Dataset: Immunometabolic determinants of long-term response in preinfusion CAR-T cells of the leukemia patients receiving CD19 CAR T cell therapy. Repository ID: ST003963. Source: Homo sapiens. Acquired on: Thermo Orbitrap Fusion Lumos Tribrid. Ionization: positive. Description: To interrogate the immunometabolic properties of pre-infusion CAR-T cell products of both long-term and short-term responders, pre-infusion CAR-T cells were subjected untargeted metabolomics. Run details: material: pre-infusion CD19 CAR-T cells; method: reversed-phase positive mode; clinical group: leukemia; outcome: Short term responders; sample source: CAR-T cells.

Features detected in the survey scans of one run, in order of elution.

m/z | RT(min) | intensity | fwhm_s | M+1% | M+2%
167.093 | 10.59 | 9.1e5 | 4 | - | -
204.124 | 10.59 | 6.8e5 | 11 | - | -
188.093 | 10.59 | 6.6e5 | 14 | - | -
189.114 | 10.59 | 5.3e5 | 15 | - | -
139.074 | 10.59 | 5.3e5 | 2 | - | -
245.230 | 10.59 | 5.2e5 | 3 | - | -
107.060 | 10.59 | 5.1e5 | 2 | - | -
216.124 | 10.59 | 4.6e5 | 11 | - | -
115.050 | 10.59 | 4.2e5 | 3 | - | -
112.050 | 10.59 | 4.1e5 | 4 | - | -
227.219 | 10.59 | 3.7e5 | 3 | - | -
191.129 | 10.59 | 3.7e5 | 4 | - | -
218.140 | 10.59 | 3.5e5 | 7 | - | -
209.103 | 10.59 | 3.5e5 | 12 | - | -
726.791 | 10.59 | 3.2e5 | 11 | - | -
124.092 | 10.59 | 2.9e5 | 7 | - | -
220.119 | 10.59 | 2.9e5 | 27 | - | -
108.056 | 10.59 | 2.7e5 | 7 | - | -
149.095 | 10.59 | 2.7e5 | 14 | - | -
168.077 | 10.59 | 2.2e5 | 9 | - | -
245.151 | 10.59 | 2.1e5 | 18 | - | -
929.741 | 10.59 | 2.1e5 | 11 | - | -
970.864 | 10.59 | 2.0e5 | 10 | - | -
943.756 | 10.59 | 2.0e5 | 3 | 48 | -
201.113 | 10.59 | 2.0e5 | 60 | - | -
153.077 | 10.59 | 1.7e5 | 13 | - | -
898.758 | 10.59 | 1.7e5 | 10 | - | -
955.756 | 10.59 | 1.7e5 | 7 | - | -
896.741 | 10.59 | 1.7e5 | 9 | - | -
885.752 | 10.60 | 7.7e5 | 13 | 63 | -
916.765 | 10.60 | 4.4e5 | 7 | - | -
467.355 | 10.60 | 2.0e5 | 32 | - | -
178.284 | 10.61 | 8.7e5 | 2 | - | -
141.959 | 10.62 | 4.6e5 | 3 | - | -
182.985 | 10.62 | 4.1e5 | 4 | - | -
415.342 | 10.63 | 6.6e5 | 3 | 26 | -
338.342 | 10.63 | 6.6e5 | 6 | 25 | -
341.305 | 10.63 | 2.5e5 | 3 | - | -
450.379 | 10.64 | 3.3e5 | 3 | - | -
115.123 | 10.66 | 9.5e5 | 78 | - | -
679.448 | 10.67 | 1.8e5 | 4 | - | -
112.087 | 10.68 | 1.2e6 | 2 | - | -
695.524 | 10.69 | 2.3e5 | 6 | - | -
178.283 | 10.70 | 6.4e5 | 2 | - | -
158.154 | 10.70 | 2.3e5 | 107 | - | -
423.384 | 10.71 | 1.7e5 | 6 | - | -
111.092 | 10.73 | 1.2e6 | 7 | - | -
694.521 | 10.74 | 6.5e5 | 6 | 80 | -
950.635 | 10.74 | 2.1e5 | 3 | - | -
493.389 | 10.74 | 1.8e5 | 12 | - | -
202.089 | 10.74 | 1.7e5 | 9 | - | -
966.629 | 10.75 | 4.0e5 | 3 | 48 | -
268.239 | 10.76 | 5.5e5 | 2 | - | -
268.229 | 10.76 | 2.7e5 | 6 | - | -
341.305 | 10.76 | 2.4e5 | 4 | - | -
896.744 | 10.76 | 1.7e5 | 6 | - | -
136.087 | 10.80 | 1.4e6 | 22 | - | -
200.093 | 10.80 | 6.2e5 | 3 | - | -
135.079 | 10.80 | 3.4e5 | 3 | - | -
160.074 | 10.80 | 2.7e5 | 2 | - | -
176.106 | 10.80 | 2.4e5 | 3 | - | -
268.232 | 10.80 | 2.2e5 | 5 | - | -
165.983 | 10.85 | 3.1e5 | 4 | - | -
638.337 | 10.85 | 1.4e6 | 3 | 37 | -
694.400 | 10.85 | 1.3e6 | 3 | 45 | -
371.101 | 10.85 | 1.1e6 | 5 | 30 | 16
355.070 | 10.85 | 1.0e6 | 6 | 31 | 23
445.120 | 10.85 | 4.9e5 | 5 | 42 | 18
664.353 | 10.85 | 4.1e5 | 3 | - | -
679.364 | 10.85 | 3.7e5 | 3 | 32 | -
565.248 | 10.85 | 3.1e5 | 3 | - | -
223.064 | 10.85 | 2.8e5 | 4 | - | -
248.059 | 10.85 | 2.7e5 | 5 | - | -
643.293 | 10.85 | 2.3e5 | 3 | - | -
366.373 | 10.86 | 1.7e5 | 6 | - | -
136.062 | 10.87 | 1.4e6 | 3 | - | -
927.268 | 10.88 | 3.1e5 | 17 | 54 | 28
111.092 | 10.89 | 1.3e6 | 3 | 8 | -
950.635 | 10.91 | 9.1e5 | 3 | 55 | 24
924.270 | 10.91 | 7.2e5 | 14 | 75 | 77
955.590 | 10.91 | 2.5e5 | 3 | 65 | -
202.089 | 10.91 | 1.7e5 | 8 | - | -
355.284 | 10.92 | 1.8e5 | 4 | - | -
685.436 | 10.93 | 1.2e6 | 3 | 43 | -
395.277 | 10.93 | 1.1e6 | 2 | - | -
771.611 | 10.93 | 2.3e5 | 13 | 46 | -
411.272 | 10.93 | 1.8e5 | 4 | - | -
747.593 | 10.93 | 1.7e5 | 3 | - | -
341.305 | 10.93 | 8.1e5 | 2 | - | -
359.316 | 10.93 | 2.9e5 | 2 | - | -
416.353 | 10.94 | 1.0e6 | 3 | 27 | -
553.390 | 10.94 | 2.4e5 | 5 | 40 | -
531.408 | 10.96 | 1.0e6 | 5 | 35 | -
178.287 | 10.97 | 2.6e5 | 6 | - | -
723.542 | 10.98 | 4.6e5 | 5 | 90 | -
793.528 | 10.99 | 4.2e5 | 5 | 65 | -
720.512 | 11.00 | 3.8e5 | 5 | - | -
1210.812 | 11.00 | 2.3e5 | 5 | 94 | 71
495.266 | 11.00 | 1.8e5 | 7 | - | -
747.523 | 11.01 | 4.3e5 | 4 | 56 | -
